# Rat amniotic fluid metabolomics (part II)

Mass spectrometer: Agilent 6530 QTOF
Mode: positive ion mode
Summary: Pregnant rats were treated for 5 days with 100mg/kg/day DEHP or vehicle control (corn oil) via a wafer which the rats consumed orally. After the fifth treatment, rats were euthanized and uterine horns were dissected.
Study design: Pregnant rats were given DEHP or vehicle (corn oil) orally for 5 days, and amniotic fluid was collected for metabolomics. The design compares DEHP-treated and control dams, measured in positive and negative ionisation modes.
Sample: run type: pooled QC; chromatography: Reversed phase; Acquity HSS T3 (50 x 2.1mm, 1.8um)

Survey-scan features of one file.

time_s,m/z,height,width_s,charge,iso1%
30,110.009,9.3e5,3,1,15
30,151.036,4.6e5,3,1,17
30,223.989,6.0e4,3,-,-
30,225.988,2.1e4,3,-,-
30,224.991,2.0e4,3,-,-
30,146.165,1.9e5,5,-,-
31,147.113,5.8e5,2,1,7
31,130.087,1.2e5,2,1,7
31,203.223,5.8e4,3,1,14
31,133.097,3.9e4,2,1,6
31,215.088,2.0e4,2,-,-
31,116.071,1.6e4,2,-,-
31,84.081,1.3e4,2,-,-
31,373.045,1.3e4,3,1,25
31,204.957,1.3e4,2,-,-
32,169.095,8.7e4,3,1,8
32,272.945,2.0e4,3,-,-
32,408.921,1.4e4,2,-,-
32,509.021,1.2e4,2,1,25
32,226.952,4.0e5,4,1,3
32,90.977,1.7e5,3,1,1
32,158.964,1.2e5,3,1,3
32,327.053,1.1e5,3,1,9
32,430.915,7.4e4,2,-,-
32,362.927,6.6e4,2,-,-
32,498.902,3.9e4,2,-,-
32,531.015,3.8e4,2,-,-
32,566.890,3.4e4,2,-,-
32,259.065,3.2e4,4,1,10
32,463.028,3.2e4,2,-,-
32,242.926,2.9e4,3,-,-
32,395.040,2.6e4,2,-,-
32,599.002,2.3e4,2,-,-
32,634.878,2.3e4,2,-,-
32,294.939,2.2e4,3,-,-
32,666.990,1.7e4,2,-,-
33,164.920,1.5e4,2,-,-
33,191.077,1.4e5,3,-,-
33,216.922,1.3e5,3,-,-
33,218.919,4.2e4,2,-,-
34,427.150,4.7e4,2,1,11
34,359.162,2.1e4,2,1,15
35,197.100,2.4e4,2,-,-
37,221.163,1.5e5,2,1,11
37,193.132,8.7e4,2,-,-
37,292.176,5.6e4,2,1,14
37,120.045,4.8e4,2,-,-
37,260.989,3.1e4,2,-,-
37,318.947,1.6e4,2,-,-
37,74.042,1.5e4,2,-,-
37,256.799,1.2e4,2,-,-
38,61.023,5.5e5,2,1,2
38,257.125,8.9e4,2,1,11
38,121.051,6.2e4,2,1,5
38,249.134,1.1e5,2,1,10
38,154.037,9.8e4,3,-,-
38,320.208,5.2e4,2,-,-
38,136.027,2.9e4,3,-,-
38,90.036,2.0e4,3,-,-
38,176.018,1.3e4,3,-,-
39,132.056,5.4e5,2,1,5
39,116.051,1.5e6,2,1,6
39,70.049,2.9e5,2,-,-
39,138.033,1.7e5,2,1,7
39,275.151,7.4e4,2,-,-
39,160.014,3.8e4,2,-,-
42,162.106,2.7e4,3,-,-
43,215.011,2.6e5,3,1,7
43,236.993,7.7e4,4,1,6
43,451.003,1.9e4,3,1,15
43,429.021,1.7e4,3,1,19
43,258.974,1.6e4,3,-,-
43,175.112,4.4e4,4,1,11
43,147.070,2.7e4,4,-,-
43,130.080,2.4e4,3,-,-
44,147.105,2.9e4,4,-,-
48,135.004,3.6e4,4,-,-
48,194.023,1.5e4,7,-,-
50,130.050,2.7e5,3,1,6
50,152.038,9.3e4,3,-,-
50,84.044,2.5e4,4,1,6
50,259.091,1.5e4,3,-,-
50,174.016,1.3e4,3,-,-
51,140.066,2.0e4,7,-,-
52,118.085,1.7e6,5,1,6
52,72.080,1.2e6,5,1,5
52,55.054,2.9e4,5,-,-
53,192.031,2.3e4,9,-,-
54,130.084,5.8e4,5,1,8
54,148.096,2.5e4,5,1,10
54,189.127,1.2e4,6,-,-
54,204.120,4.8e4,4,1,11
55,453.171,1.4e4,3,1,27
55,455.188,5.6e4,3,1,21
55,112.049,4.4e4,4,-,-
55,250.078,2.1e4,7,1,12
55,477.169,2.0e4,3,1,21
55,407.189,2.0e4,3,1,19
55,228.096,1.7e4,4,1,12
55,385.206,1.2e4,3,1,25
56,192.158,7.8e4,4,1,10
56,173.041,1.4e4,5,-,-
56,337.208,1.3e4,3,1,17
56,158.116,2.6e5,4,1,9
56,180.098,2.7e4,4,1,11
57,133.030,3.3e5,5,1,6
57,104.052,1.9e5,5,1,6
57,56.049,1.9e4,5,-,-
57,135.019,1.8e4,5,-,-
58,150.056,2.1e6,6,1,7
58,204.061,5.3e4,8,-,-
58,102.053,1.3e4,5,1,7
59,166.056,2.0e4,7,-,-
59,137.074,1.2e4,7,-,-
59,154.045,2.3e4,4,-,-
59,174.992,1.4e4,14,-,-
59,147.066,1.3e4,5,-,-
60,280.137,1.5e4,6,1,17
60,132.073,1.3e4,7,-,-
60,215.015,1.1e5,4,1,7
61,254.148,1.5e4,6,-,-
64,137.047,2.6e4,4,-,-
64,123.054,2.6e5,6,1,7
64,159.026,1.6e4,5,1,10
67,172.039,3.1e4,15,1,10
69,166.064,2.0e4,10,1,13
70,130.050,1.1e5,5,1,7
70,152.031,2.4e4,3,-,-
71,129.051,1.3e5,14,-,-
71,255.133,1.5e4,7,1,15
74,154.046,2.7e4,5,1,8
76,228.082,1.3e4,4,1,15
77,182.079,2.9e6,6,1,11
77,165.052,4.9e5,5,1,9
77,136.073,2.3e5,6,1,10
77,147.042,1.7e4,7,-,-
77,204.061,7.7e4,6,1,11
77,123.043,2.6e4,7,1,10
77,119.048,1.2e4,7,-,-
79,126.064,2.7e4,8,-,-
84,402.127,1.7e4,7,-,-
84,69.070,1.2e4,11,-,-
87,154.084,5.7e4,12,-,-
88,132.102,6.3e6,13,1,8
88,86.097,2.9e6,15,1,6
88,432.238,3.2e4,10,1,22
91,134.107,4.3e4,12,1,6
96,218.139,1.2e4,5,1,13
99,131.076,1.1e5,5,-,-
99,105.529,1.2e4,5,-,-
105,268.104,7.3e4,7,-,-
105,169.050,1.4e4,7,-,-
105,269.103,1.2e4,6,-,-
105,154.050,3.4e4,8,-,-
106,153.066,7.8e4,11,-,-
107,175.048,7.8e4,13,-,-
108,137.046,2.4e4,6,-,-
108,168.063,1.7e4,4,-,-
108,291.071,1.4e4,5,1,12
110,162.059,1.1e6,6,1,7
112,294.155,1.9e4,12,1,17
118,279.101,1.7e4,8,1,14
124,297.102,1.4e4,4,1,17
125,147.053,5.5e4,9,1,8
126,247.129,3.6e4,8,1,13
129,209.093,2.5e5,8,1,11
129,192.066,6.8e4,8,1,13
133,84.960,2.3e4,43,-,-
134,173.078,1.9e4,10,1,9
135,367.150,3.6e4,8,1,21
137,141.959,1.8e4,45,-,-
140,279.101,2.0e4,3,1,11
141,125.986,6.6e4,43,-,-
147,247.093,2.0e4,4,1,13
148,166.052,7.6e6,9,1,12
148,120.048,1.7e6,8,1,9
148,188.033,1.2e5,8,1,10
148,149.025,7.0e4,9,1,11
148,131.015,5.0e4,8,-,-
148,534.165,4.8e4,7,1,32
148,556.147,1.4e4,7,1,30
148,369.079,1.2e4,8,1,23
148,210.015,1.2e4,7,1,14
148,103.023,1.8e4,8,1,9
148,250.003,1.3e4,9,-,-
153,141.926,1.4e4,4,-,-
157,221.119,1.8e4,3,1,13
166,232.155,7.9e4,7,1,13
167,311.124,1.9e4,4,1,17
171,141.959,1.8e4,152,-,-
196,150.050,6.7e4,16,2,15
196,258.067,3.9e4,15,1,10
196,483.193,1.6e4,8,1,21
196,220.118,1.3e6,9,1,10
196,242.100,8.0e5,13,1,10
196,461.212,3.4e5,9,1,21
196,477.177,1.6e5,5,1,20
196,129.537,1.0e5,15,-,-
196,239.092,1.0e5,8,2,20
196,130.038,1.3e4,16,-,-
196,202.108,1.3e4,8,-,-
204,157.083,4.5e4,6,1,8
206,146.118,2.0e4,5,-,-
210,226.106,1.4e4,9,-,-
214,227.080,7.7e4,8,1,14
214,409.188,6.3e4,6,1,27
214,207.218,6.1e4,2,-,-
214,146.061,1.7e4,6,-,-
214,205.098,2.4e6,7,1,14
214,188.071,1.1e6,7,-,-
214,189.070,5.2e5,7,1,11
214,159.091,1.9e4,7,-,-
215,204.123,3.2e4,6,-,-
218,384.115,1.2e4,4,1,19
223,139.073,3.6e4,5,1,9
226,157.084,8.1e4,6,1,7
231,220.119,2.8e5,4,1,12
231,242.101,1.5e4,5,1,12
233,207.109,1.6e4,7,-,-
243,172.977,1.3e4,96,-,-
248,195.113,1.2e4,6,1,14
256,217.098,1.2e4,6,1,18
258,210.044,1.4e4,8,-,-
259,157.084,1.7e4,5,-,-
262,147.058,1.5e4,5,1,12
268,136.074,1.3e5,5,1,7
268,114.092,6.7e4,5,1,10
268,298.098,5.6e4,4,1,14
274,246.170,2.2e4,6,-,-
275,261.145,1.1e5,11,1,14
282,210.044,2.2e4,9,1,12
292,183.099,1.5e4,10,1,10
302,295.130,6.1e4,11,1,15
308,125.986,1.3e5,112,-,-
309,84.960,4.1e4,112,-,-
314,263.128,2.8e4,5,1,21
316,201.066,2.1e4,5,1,9
318,121.051,8.7e5,8,1,8
318,139.062,8.4e5,8,1,7
319,138.063,1.3e4,8,-,-
328,172.985,1.3e4,22,-,-
339,413.144,2.0e4,5,1,22
388,251.104,2.3e4,7,1,14
398,197.116,1.1e5,5,1,10
464,146.061,2.5e4,5,1,13
464,168.042,1.6e4,5,1,13
498,219.099,1.2e4,4,1,14
501,497.926,1.6e4,4,3,73
510,234.079,3.6e4,8,-,-
510,431.102,2.1e4,8,-,-
510,213.566,1.4e4,8,-,-
511,329.140,4.7e5,5,1,19
511,283.134,2.2e5,5,1,18
511,311.129,2.0e5,5,1,20
511,715.273,1.6e5,4,1,42
511,285.149,1.2e5,5,1,20
511,369.132,1.0e5,6,1,22
511,712.263,9.5e4,4,2,83
511,267.138,7.7e4,6,1,21
511,366.123,6.9e4,6,2,44
511,539.193,6.7e4,5,2,65
511,343.155,3.8e4,6,1,26
511,239.143,3.1e4,6,1,20
511,386.636,2.7e4,6,2,50
511,364.176,2.7e4,6,1,21
511,265.123,1.6e4,5,1,21
512,182.565,7.5e4,8,2,24
512,203.079,1.9e4,8,1,7
512,212.086,1.7e4,8,2,22
535,331.155,4.3e4,5,1,20
535,303.160,3.0e4,5,1,21
536,235.087,1.8e4,5,2,30
536,285.149,1.2e4,5,1,23
604,185.115,3.1e4,5,1,10
607,229.142,4.5e4,6,-,-
614,229.142,7.9e4,5,1,11
623,229.142,7.1e4,5,1,12
639,233.079,7.1e4,5,1,13
670,217.048,2.5e4,5,1,11
813,631.008,3.0e4,5,3,101
850,241.142,2.0e4,7,1,15
850,209.115,1.2e4,7,1,13
868,172.977,2.2e4,744,-,-
870,268.189,2.2e4,6,1,15
870,236.162,1.6e4,7,-,-
872,399.179,1.0e5,5,1,22
873,261.111,1.2e4,6,1,15
878,213.147,4.9e4,7,-,-
882,238.178,1.9e4,5,-,-
900,245.080,2.0e4,5,1,14
916,158.154,1.7e4,6,1,14
916,180.136,1.5e4,5,1,14
920,279.160,1.3e4,5,1,20
921,301.142,1.2e4,5,1,22
948,331.116,3.7e4,5,1,19
948,194.558,1.5e4,5,2,20
951,244.191,1.5e4,5,1,18
951,266.174,2.2e4,5,1,17
970,282.205,1.4e5,6,1,16
970,250.178,8.4e4,7,1,14
970,228.196,7.6e4,6,1,14
993,141.959,3.6e4,736,-,-
1022,274.274,1.8e4,5,1,20
1039,333.168,2.8e4,5,1,22
1039,311.186,1.5e4,6,1,22
1040,398.242,1.2e4,5,1,27
1063,230.248,1.5e4,6,1,17
1079,239.162,7.0e4,5,1,13
1090,239.162,2.5e4,6,1,15
1092,337.106,5.8e5,5,1,18
1092,149.060,4.5e4,5,1,10
1092,197.553,1.4e4,5,2,26
1099,616.178,1.2e5,5,1,40
1122,296.220,1.9e4,6,1,22
1126,220.167,1.2e4,5,-,-
1129,373.164,1.6e4,4,1,19
1132,249.182,3.0e4,5,1,17
1132,191.179,1.2e4,5,1,17
1147,249.183,3.8e4,5,1,16
1147,209.190,1.3e4,5,1,17
1147,311.155,1.2e4,5,1,19
1148,191.179,1.4e4,5,1,15
1148,144.586,1.2e4,5,-,-
1163,331.189,1.9e4,4,1,21
1172,273.183,1.7e4,5,1,20
1173,503.335,4.6e4,5,1,32
1173,445.332,4.5e4,4,1,30
1173,565.305,1.8e4,4,1,31
1178,331.189,4.1e4,5,1,20
1178,291.195,1.5e4,5,1,22
1183,235.169,2.5e4,5,1,21
1190,179.588,1.2e4,5,2,25
1194,481.354,3.6e5,4,1,30
1194,503.336,2.1e5,5,1,30
1194,983.680,1.2e5,4,1,61
1194,565.305,9.1e4,5,1,33
1194,606.332,4.7e4,5,1,36
1202,158.998,1.4e4,565,-,-
1204,377.196,1.4e4,6,1,26
1205,399.179,6.3e4,4,1,22
1205,377.197,1.5e4,6,1,25
1205,249.185,1.4e4,5,1,20
1205,400.182,1.4e4,5,1,21
1206,365.137,1.8e4,5,1,25
1206,301.142,2.0e4,5,1,18
1220,126.985,2.2e4,662,-,-
1230,365.137,1.2e5,9,1,21
1234,300.290,1.8e4,5,1,21
1235,355.226,1.3e4,5,1,20
1236,289.155,1.5e4,4,1,14
1241,301.142,2.1e5,4,1,17
1241,279.161,2.4e4,5,1,20
1244,289.155,1.5e4,4,1,16
1246,335.126,7.7e4,4,1,20
1251,301.142,2.5e5,4,1,17
1251,279.160,2.5e4,4,1,21
1251,205.085,1.4e4,5,1,15
1251,149.023,1.3e4,5,-,-
1268,293.209,1.5e4,7,1,19
1273,281.212,1.3e4,3,1,19
1276,372.347,1.6e4,4,1,26
1282,269.209,6.7e4,4,1,16
1282,295.224,1.2e4,6,1,24
1289,313.235,1.7e4,4,1,18
1291,315.193,1.8e4,3,1,21
1292,167.013,3.5e4,648,-,-
1294,468.309,6.4e4,4,1,26
1294,253.632,5.9e4,4,2,25
1294,490.291,3.2e4,3,1,26
1299,84.960,1.6e5,568,-,-
1299,266.639,1.3e4,4,-,-
1303,309.205,2.0e6,4,1,18
1303,199.170,1.4e5,3,1,13
1303,111.117,1.3e5,3,1,9
1303,371.176,7.6e4,3,1,19
1303,595.419,7.2e4,3,1,36
1303,183.602,4.1e4,3,2,20
1303,256.086,3.4e4,4,1,13
1303,215.060,3.4e4,3,-,-
1303,306.198,3.0e4,3,2,34
1303,69.071,2.7e4,3,1,5
1303,287.222,2.5e4,4,1,18
1303,304.249,2.0e4,4,-,-
1303,204.115,1.6e4,3,2,22
1303,325.180,1.5e4,3,1,21
1303,332.280,1.4e4,5,-,-
1303,389.149,1.2e4,4,1,20
1304,369.384,3.2e4,4,1,23
1304,126.993,1.9e4,2,-,-
1306,280.159,3.9e4,4,-,-
1306,239.133,1.5e4,4,-,-
1306,290.640,1.4e4,4,-,-
1306,400.379,3.7e4,4,1,27
1306,380.257,1.6e4,7,1,26
1306,542.324,1.5e4,4,1,27
1306,339.159,1.3e4,3,1,20
1307,385.379,3.1e4,3,1,27
1307,518.324,2.1e4,6,1,28
1307,278.640,2.1e4,4,1,12
1310,494.325,1.1e5,7,1,27
